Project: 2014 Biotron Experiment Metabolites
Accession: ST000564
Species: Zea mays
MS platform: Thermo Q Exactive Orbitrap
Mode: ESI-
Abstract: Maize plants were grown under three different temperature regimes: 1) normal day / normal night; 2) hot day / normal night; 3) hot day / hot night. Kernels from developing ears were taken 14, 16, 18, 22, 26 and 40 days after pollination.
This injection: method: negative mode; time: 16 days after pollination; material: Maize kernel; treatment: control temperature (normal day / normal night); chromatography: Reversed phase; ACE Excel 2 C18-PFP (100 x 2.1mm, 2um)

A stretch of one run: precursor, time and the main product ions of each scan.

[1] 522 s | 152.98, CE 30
64.9982 12, 108.9887 100, 109.0293 49, 135.0089 13, 152.9782 18

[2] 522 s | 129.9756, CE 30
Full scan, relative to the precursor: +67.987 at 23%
61.9877 100, 84.9845 17, 85.0289 4, 87.0447 4, 102.9880 17, 108.1378 2, 116.9465 3

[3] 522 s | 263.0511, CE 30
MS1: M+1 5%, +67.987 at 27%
126.9795 14, 130.9932 3, 195.0636 100, 196.0673 3, 201.9113 3, 260.1438 3

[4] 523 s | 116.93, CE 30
59.0130 2, 73.0289 19, 99.0085 1, 99.9255 13, 116.9284 100

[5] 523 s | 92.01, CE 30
52.8692 17, 65.0136 100

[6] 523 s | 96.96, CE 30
78.9585 100, 96.9598 32

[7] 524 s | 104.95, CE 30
53.6852 63, 60.9047 61, 76.9580 100

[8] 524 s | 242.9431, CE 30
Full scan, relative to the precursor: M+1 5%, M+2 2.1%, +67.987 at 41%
146.9612 81, 174.9560 100, 175.9600 2

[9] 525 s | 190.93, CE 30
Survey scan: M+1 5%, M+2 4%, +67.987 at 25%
58.9581 5, 87.9250 3, 102.9484 100, 144.0455 11, 146.0612 55, 146.9389 23, 147.0643 10, 172.0403 3

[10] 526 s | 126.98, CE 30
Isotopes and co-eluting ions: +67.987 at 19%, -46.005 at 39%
82.9452 3, 82.9889 100, 83.0499 3, 98.9841 6, 126.9791 17

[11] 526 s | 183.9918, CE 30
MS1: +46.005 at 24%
68.9951 34, 83.0246 3, 112.9857 100, 113.9888 5, 116.9285 11

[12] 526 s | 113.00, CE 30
68.9951 100, 84.9899 6

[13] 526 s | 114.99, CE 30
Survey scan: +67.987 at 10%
68.9952 100, 69.9982 27, 71.0497 14

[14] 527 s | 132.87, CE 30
70.0529 1, 71.0130 4, 96.9694 2, 107.9419 1, 112.9858 1, 115.0036 7, 132.8680 100

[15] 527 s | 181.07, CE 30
68.9950 5, 83.0247 3, 86.9859 9, 92.9196 5, 92.9933 5, 112.9857 100, 113.9891 2, 136.9098 4, 136.9835 31, 181.0718 6

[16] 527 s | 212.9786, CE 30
59.1981 19, 59.5947 20, 61.6330 21, 95.3104 21, 145.0870 82, 163.0379 28, 168.9901 100

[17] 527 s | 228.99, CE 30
68.9950 10, 92.9277 2, 112.9858 100, 132.9814 3, 132.9912 5, 160.9759 3, 182.9887 34

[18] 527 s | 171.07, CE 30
98.9565 12, 102.9564 33, 104.0353 2, 112.9852 3, 114.9516 10, 126.8813 3, 126.9519 9, 127.0763 100, 128.0799 4, 142.9460 12

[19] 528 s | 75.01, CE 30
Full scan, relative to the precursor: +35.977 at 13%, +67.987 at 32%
59.1330 1, 63.4987 2, 72.9924 6, 75.0082 100

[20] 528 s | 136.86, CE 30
63.0050 9, 69.0086 3, 92.9194 14, 93.0341 11, 136.8628 100

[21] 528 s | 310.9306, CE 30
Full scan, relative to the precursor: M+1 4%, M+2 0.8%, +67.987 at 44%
146.9614 23, 174.9561 100

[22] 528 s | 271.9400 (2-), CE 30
62.3232 11, 78.9585 100, 111.0196 79, 158.9522 16, 256.8746 11, 323.3513 10, 352.8944 11

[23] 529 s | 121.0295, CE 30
92.9720 4, 94.0294 5, 121.0296 100

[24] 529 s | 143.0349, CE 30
54.9351 3, 71.0130 5, 75.0082 55, 78.9585 24, 85.0289 4, 96.9693 100, 98.9559 5, 114.9517 6, 139.1269 4

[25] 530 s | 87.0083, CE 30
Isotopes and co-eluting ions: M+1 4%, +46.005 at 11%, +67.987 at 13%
51.6709 4, 85.3121 3, 87.0082 100

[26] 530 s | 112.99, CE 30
68.9951 100, 84.9902 6

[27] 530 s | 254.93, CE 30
78.9585 41, 112.9855 8, 117.1536 4, 186.9411 100, 187.0980 6, 229.0400 6

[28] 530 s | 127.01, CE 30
82.9889 100, 98.9838 5, 114.9512 2

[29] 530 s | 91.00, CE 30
76.9940 100

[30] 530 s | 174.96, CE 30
118.9660 12, 146.9613 100, 147.9644 2

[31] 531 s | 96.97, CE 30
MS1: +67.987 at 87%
78.9585 100, 96.9694 19

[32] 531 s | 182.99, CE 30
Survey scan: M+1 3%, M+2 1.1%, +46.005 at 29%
68.9951 26, 83.0246 3, 94.9167 3, 112.9854 100, 113.9892 3

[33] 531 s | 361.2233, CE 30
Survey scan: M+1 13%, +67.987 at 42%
52.0274 3, 55.0290 3, 201.1129 13, 343.2132 4, 361.2239 100

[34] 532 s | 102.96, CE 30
53.9818 23, 59.0130 100, 74.9613 50, 75.0075 22, 76.0505 22

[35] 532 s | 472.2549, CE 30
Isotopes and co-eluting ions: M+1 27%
50.7955 3, 57.4572 3, 73.1962 3, 130.0875 100, 139.6999 3, 472.2571 94

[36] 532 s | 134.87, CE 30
107.0359 100

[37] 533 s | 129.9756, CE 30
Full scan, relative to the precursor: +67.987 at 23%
51.9203 2, 61.9877 100, 73.0288 2, 84.9846 14, 102.9885 13

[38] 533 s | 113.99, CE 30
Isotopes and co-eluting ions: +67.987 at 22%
68.9951 100, 69.9984 2, 84.9904 6

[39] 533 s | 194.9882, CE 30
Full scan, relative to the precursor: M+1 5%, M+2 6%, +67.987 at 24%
82.9888 6, 92.9290 7, 96.9695 4, 104.9290 3, 126.9796 36, 130.9928 100

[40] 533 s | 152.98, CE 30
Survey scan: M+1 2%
64.9981 14, 108.9887 100, 109.0293 40, 112.9853 2, 135.0086 13, 152.9782 23

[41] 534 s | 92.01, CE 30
65.0136 100, 74.0051 22, 75.0210 19

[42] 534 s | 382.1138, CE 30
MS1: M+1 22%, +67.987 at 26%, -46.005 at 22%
78.9585 6, 113.0245 8, 154.0662 4, 156.0457 17, 174.0564 36, 178.9489 4, 188.0720 25, 198.0557 29, 216.0665 100, 217.0701 6

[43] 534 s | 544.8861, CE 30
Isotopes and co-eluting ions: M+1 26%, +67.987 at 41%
67.0049 22, 174.0563 44, 178.0320 23, 179.0546 24, 238.9564 23, 300.8212 49, 352.1181 23, 414.8522 35, 432.8582 27, 526.8777 100

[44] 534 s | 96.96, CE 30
78.9585 100, 96.9598 36

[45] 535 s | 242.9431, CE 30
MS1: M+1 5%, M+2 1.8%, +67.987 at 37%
146.9613 79, 174.9561 100

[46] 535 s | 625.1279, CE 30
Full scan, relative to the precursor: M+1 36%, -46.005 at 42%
162.0555 6, 188.0359 7, 204.0671 6, 206.0453 50, 216.9444 6, 228.0273 100, 248.0566 22, 270.0382 7, 350.0876 31, 579.1265 42

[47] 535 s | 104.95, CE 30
64.8258 91, 66.7246 91, 88.5008 94, 89.3347 100, 90.9114 90, 96.4772 86

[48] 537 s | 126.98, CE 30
82.9889 100, 83.9092 2, 98.9843 5, 126.9792 18

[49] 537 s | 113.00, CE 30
68.9951 100, 84.9902 6, 112.9990 2

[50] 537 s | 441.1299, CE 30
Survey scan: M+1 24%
144.0451 3, 162.0561 9, 174.9559 14, 188.0356 100, 189.0382 4, 220.0612 63, 221.0648 3, 304.9137 3

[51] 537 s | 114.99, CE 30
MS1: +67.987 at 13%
68.0881 13, 68.9951 100, 69.9982 65, 102.9884 12

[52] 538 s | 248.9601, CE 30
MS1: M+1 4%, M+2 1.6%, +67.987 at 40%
112.9854 100, 154.9734 4, 180.9240 4

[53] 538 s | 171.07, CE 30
98.9565 17, 102.9565 43, 114.9521 12, 115.9511 4, 126.9519 4, 127.0765 100, 127.9644 3, 128.0798 5, 142.9465 22, 171.0663 26

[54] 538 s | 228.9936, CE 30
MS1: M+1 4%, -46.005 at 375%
68.9950 4, 78.9585 4, 92.9281 3, 112.9857 100, 131.9843 4, 132.9820 7, 132.9918 3, 139.1586 2, 160.9758 3, 182.9888 36

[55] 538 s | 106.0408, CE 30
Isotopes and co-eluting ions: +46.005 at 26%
52.8357 28, 57.7062 26, 60.2556 31, 67.8643 24, 72.0076 23, 84.4669 26, 90.3353 28, 91.3537 24, 106.0410 100

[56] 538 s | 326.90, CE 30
50.9528 2, 102.9483 42, 146.9385 100, 174.9554 2, 190.9283 13, 239.1390 2

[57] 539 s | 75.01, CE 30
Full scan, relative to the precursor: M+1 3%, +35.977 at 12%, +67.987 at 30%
72.9923 3, 75.0081 100

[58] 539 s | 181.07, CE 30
68.9951 7, 86.9859 9, 92.9193 4, 92.9932 6, 101.0240 2, 112.9858 100, 113.9891 3, 136.9097 4, 136.9835 28, 181.0718 4

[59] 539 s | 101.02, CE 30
57.0338 47, 59.0721 24, 73.0287 54, 101.0239 100

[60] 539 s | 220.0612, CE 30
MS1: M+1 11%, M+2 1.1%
144.0450 14, 160.0402 9, 162.0562 37, 163.0590 3, 188.0357 100, 189.0381 8, 220.0612 8
